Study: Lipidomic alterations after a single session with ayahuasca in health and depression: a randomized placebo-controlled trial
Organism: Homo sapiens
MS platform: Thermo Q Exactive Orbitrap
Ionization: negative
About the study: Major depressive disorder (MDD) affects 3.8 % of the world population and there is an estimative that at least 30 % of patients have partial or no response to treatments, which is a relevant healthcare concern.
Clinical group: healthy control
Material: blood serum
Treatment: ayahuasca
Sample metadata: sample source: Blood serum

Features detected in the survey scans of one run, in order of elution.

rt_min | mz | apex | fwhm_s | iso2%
7.77 | 358.9517 | 8.2e4 | 4 | -
7.77 | 245.1032 | 7.8e4 | 4 | -
7.77 | 286.9509 | 7.6e4 | 14 | -
7.78 | 248.0801 | 1.6e5 | 23 | -
7.78 | 146.9600 | 1.4e5 | 18 | -
7.78 | 389.1819 | 1.0e5 | 7 | -
7.79 | 442.8664 | 1.1e5 | 20 | -
7.79 | 241.1808 | 9.7e4 | 21 | -
7.79 | 412.8737 | 9.2e4 | 17 | -
7.79 | 246.9943 | 9.2e4 | 30 | -
7.79 | 406.9364 | 7.8e4 | 15 | -
7.81 | 430.8353 | 1.7e5 | 43 | -
7.81 | 375.8942 | 1.6e5 | 43 | -
7.81 | 125.0432 | 8.5e4 | 18 | -
7.81 | 375.2026 | 7.9e4 | 11 | -
7.82 | 168.0302 | 1.0e5 | 17 | -
7.82 | 257.1029 | 1.0e5 | 8 | -
7.83 | 217.0137 | 2.0e5 | 6 | -
7.83 | 393.9048 | 1.6e5 | 25 | -
7.83 | 435.8608 | 9.9e4 | 12 | -
7.83 | 375.1661 | 9.4e4 | 17 | -
7.83 | 229.1442 | 9.0e4 | 20 | -
7.83 | 319.0337 | 8.9e4 | 11 | -
7.83 | 424.8564 | 8.8e4 | 23 | -
7.83 | 314.8734 | 8.2e4 | 5 | -
7.83 | 131.0614 | 8.1e4 | 3 | -
7.84 | 229.0447 | 9.2e4 | 17 | -
7.84 | 234.9287 | 8.2e4 | 17 | -
7.84 | 301.0106 | 7.6e4 | 7 | -
7.86 | 371.8684 | 1.4e5 | 28 | -
7.86 | 465.5728 | 1.2e5 | 5 | -
7.86 | 213.0155 | 9.1e4 | 5 | -
7.87 | 165.0408 | 1.0e5 | 10 | -
7.87 | 403.1971 | 8.3e4 | 5 | -
7.87 | 183.0047 | 8.0e4 | 10 | -
7.88 | 141.0226 | 2.7e5 | 18 | -
7.88 | 298.2469 | 1.0e5 | 6 | -
7.89 | 141.0115 | 2.6e5 | 9 | -
7.89 | 352.9488 | 1.4e5 | 49 | -
7.89 | 225.1132 | 1.2e5 | 7 | -
7.89 | 116.9209 | 1.0e5 | 15 | -
7.89 | 245.1030 | 8.4e4 | 9 | -
7.89 | 371.1700 | 8.0e4 | 9 | -
7.90 | 146.9599 | 1.3e5 | 12 | -
7.90 | 868.6066 | 8.8e4 | 6 | -
7.92 | 474.8540 | 1.1e5 | 26 | -
7.92 | 572.8049 | 9.9e4 | 6 | -
7.93 | 227.1290 | 1.1e5 | 86 | -
7.93 | 171.0662 | 1.1e5 | 4 | -
7.93 | 203.0294 | 1.1e5 | 16 | -
7.93 | 639.2643 | 1.0e5 | 5 | -
7.93 | 168.0302 | 9.9e4 | 4 | -
7.93 | 345.1555 | 9.3e4 | 17 | -
7.93 | 429.2123 | 9.1e4 | 8 | -
7.93 | 375.2387 | 8.2e4 | 6 | -
7.94 | 118.0411 | 9.2e4 | 30 | -
7.94 | 153.0386 | 8.2e4 | 4 | -
7.95 | 202.0295 | 1.8e5 | 9 | -
7.95 | 387.2028 | 9.9e4 | 12 | -
7.95 | 389.2180 | 8.2e4 | 10 | -
7.96 | 116.0799 | 1.3e5 | 7 | -
7.98 | 345.2281 | 9.9e4 | 6 | -
7.98 | 327.2538 | 9.5e4 | 12 | -
7.98 | 218.9632 | 8.4e4 | 4 | -
7.98 | 475.2539 | 7.7e4 | 9 | -
7.99 | 625.2370 | 1.4e5 | 23 | -
7.99 | 112.0016 | 1.4e5 | 25 | -
7.99 | 246.9942 | 1.1e5 | 7 | -
8.00 | 200.1737 | 1.5e5 | 27 | -
8.00 | 470.2604 | 1.3e5 | 21 | -
8.00 | 568.2259 | 1.3e5 | 24 | -
8.00 | 431.2283 | 1.2e5 | 21 | -
8.00 | 157.0505 | 1.1e5 | 26 | -
8.00 | 332.8839 | 1.0e5 | 15 | -
8.00 | 125.0431 | 8.3e4 | 6 | -
8.01 | 391.2888 | 1.2e5 | 7 | -
8.01 | 243.1600 | 1.2e5 | 7 | -
8.01 | 415.2336 | 1.1e5 | 23 | -
8.01 | 371.2081 | 1.0e5 | 4 | -
8.01 | 223.0282 | 9.8e4 | 31 | -
8.03 | 141.0236 | 2.7e5 | 6 | -
8.03 | 393.1711 | 9.9e4 | 12 | -
8.03 | 371.1700 | 8.2e4 | 5 | -
8.04 | 173.1182 | 1.5e5 | 7 | -
8.04 | 141.0920 | 1.5e5 | 25 | -
8.04 | 452.0731 | 1.5e5 | 7 | -
8.04 | 131.0713 | 1.3e5 | 8 | -
8.04 | 331.1763 | 1.1e5 | 7 | -
8.04 | 413.2209 | 1.1e5 | 4 | -
8.04 | 283.1554 | 1.1e5 | 5 | -
8.04 | 257.1031 | 1.0e5 | 12 | -
8.04 | 461.2398 | 1.0e5 | 22 | -
8.04 | 442.9794 | 1.0e5 | 7 | -
8.05 | 466.0410 | 9.5e4 | 7 | -
8.06 | 449.0986 | 1.3e5 | 4 | -
8.06 | 140.9731 | 1.2e5 | 6 | -
8.06 | 543.3213 | 1.1e5 | 6 | -
8.06 | 357.1919 | 1.1e5 | 60 | -
8.06 | 301.0776 | 1.1e5 | 11 | -
8.06 | 182.9887 | 9.2e4 | 23 | -
8.07 | 465.5831 | 2.0e5 | 7 | -
8.07 | 569.2230 | 1.4e5 | 17 | -
8.07 | 661.5498 | 1.3e5 | 16 | -
8.07 | 468.0136 | 1.1e5 | 6 | -
8.07 | 403.2334 | 1.0e5 | 7 | -
8.07 | 471.2625 | 9.4e4 | 13 | -
8.07 | 314.9164 | 9.2e4 | 7 | -
8.07 | 425.0531 | 9.1e4 | 5 | -
8.09 | 178.0954 | 1.5e5 | 12 | -
8.09 | 259.1554 | 1.0e5 | 4 | -
8.10 | 548.2576 | 3.7e5 | 41 | -
8.10 | 228.2049 | 2.8e5 | 19 | -
8.10 | 446.2604 | 1.6e5 | 10 | -
8.10 | 599.2148 | 1.5e5 | 23 | -
8.10 | 173.0455 | 1.5e5 | 12 | -
8.10 | 215.1653 | 1.1e5 | 22 | -
8.10 | 549.2934 | 9.5e4 | 7 | -
8.11 | 660.5531 | 2.4e5 | 30 | -
8.11 | 327.2541 | 1.6e5 | 17 | -
8.11 | 255.1239 | 1.2e5 | 4 | -
8.11 | 393.2667 | 1.2e5 | 9 | -
8.11 | 283.1916 | 1.2e5 | 3 | -
8.11 | 287.1138 | 1.2e5 | 8 | -
8.12 | 687.5723 | 3.5e5 | 18 | -
8.12 | 157.0506 | 1.4e5 | 10 | -
8.12 | 341.1961 | 1.3e5 | 14 | -
8.12 | 621.2991 | 1.1e5 | 6 | -
8.12 | 217.0874 | 1.1e5 | 33 | -
8.12 | 330.9561 | 1.1e5 | 4 | -
8.12 | 155.1076 | 1.0e5 | 10 | -
8.14 | 401.2187 | 2.1e5 | 33 | -
8.14 | 243.1602 | 1.1e5 | 6 | -
8.14 | 227.0922 | 1.0e5 | 8 | -
8.14 | 131.0713 | 8.5e4 | 10 | -
8.15 | 465.5754 | 3.2e5 | 13 | -
8.15 | 567.2244 | 3.2e5 | 48 | -
8.15 | 522.2385 | 2.9e5 | 60 | -
8.15 | 375.2027 | 1.4e5 | 11 | -
8.15 | 241.1446 | 1.3e5 | 26 | -
8.15 | 354.0137 | 1.3e5 | 7 | -
8.15 | 259.1185 | 1.3e5 | 6 | -
8.16 | 264.1606 | 2.6e5 | 21 | -
8.16 | 397.3314 | 1.6e5 | 21 | -
8.16 | 130.9922 | 1.5e5 | 7 | -
8.16 | 285.0262 | 1.4e5 | 19 | -
8.16 | 140.9127 | 1.3e5 | 3 | -
8.16 | 431.0302 | 1.2e5 | 7 | -
8.16 | 341.2699 | 1.2e5 | 15 | -
8.16 | 337.3112 | 1.2e5 | 7 | -
8.16 | 466.4333 | 1.2e5 | 12 | -
8.16 | 378.0591 | 1.1e5 | 4 | -
8.17 | 417.3403 | 2.1e5 | 12 | -
8.17 | 763.5876 | 2.1e5 | 16 | -
8.17 | 390.2950 | 1.2e5 | 9 | -
8.17 | 343.1759 | 1.1e5 | 36 | -
8.17 | 407.2939 | 9.2e4 | 9 | -
8.18 | 300.2627 | 1.3e5 | 21 | -
8.18 | 396.9836 | 1.3e5 | 11 | -
8.20 | 845.6112 | 4.2e5 | 41 | -
8.20 | 336.9642 | 2.0e5 | 33 | -
8.20 | 487.2095 | 1.7e5 | 15 | -
8.20 | 259.1552 | 1.6e5 | 6 | -
8.20 | 227.1289 | 1.3e5 | 12 | -
8.21 | 789.6128 | 3.7e5 | 24 | -
8.21 | 561.4513 | 1.8e5 | 5 | -
8.21 | 319.0337 | 1.3e5 | 16 | -
8.21 | 183.0330 | 1.3e5 | 27 | -
8.21 | 597.2555 | 1.2e5 | 22 | -
8.22 | 857.5186 | 2.6e5 | 5 | -
8.22 | 817.5788 | 2.0e5 | 23 | -
8.22 | 273.1345 | 2.0e5 | 23 | -
8.22 | 633.4946 | 1.9e5 | 7 | -
8.22 | 532.2870 | 1.8e5 | 4 | -
8.22 | 415.2324 | 1.7e5 | 8 | -
8.22 | 588.3068 | 1.5e5 | 6 | -
8.22 | 134.8651 | 1.4e5 | 6 | -
8.22 | 778.5858 | 1.4e5 | 4 | -
8.22 | 408.2860 | 1.2e5 | 7 | -
8.22 | 188.8976 | 1.1e5 | 5 | -
8.23 | 466.3373 | 2.6e5 | 4 | -
8.23 | 565.2680 | 2.6e5 | 16 | -
8.23 | 126.9050 | 2.3e5 | 13 | -
8.23 | 267.2330 | 2.1e5 | 47 | -
8.23 | 440.2501 | 1.5e5 | 9 | -
8.23 | 592.3215 | 1.4e5 | 6 | -
8.23 | 495.4419 | 1.3e5 | 7 | -
8.23 | 449.0990 | 1.1e5 | 9 | -
8.24 | 141.0122 | 3.2e5 | 16 | -
8.24 | 681.5778 | 1.7e5 | 15 | -
8.24 | 301.1658 | 1.5e5 | 8 | -
8.24 | 275.1500 | 1.3e5 | 9 | -
8.26 | 833.5188 | 3.4e5 | 6 | -
8.26 | 473.2819 | 2.1e5 | 9 | -
8.26 | 369.3009 | 1.9e5 | 9 | -
8.26 | 373.1864 | 1.7e5 | 26 | -
8.26 | 137.0244 | 1.7e5 | 6 | -
8.26 | 223.0283 | 1.6e5 | 8 | -
8.26 | 293.8915 | 1.6e5 | 9 | -
8.26 | 393.2674 | 1.4e5 | 12 | -
8.27 | 624.2359 | 2.7e5 | 42 | -
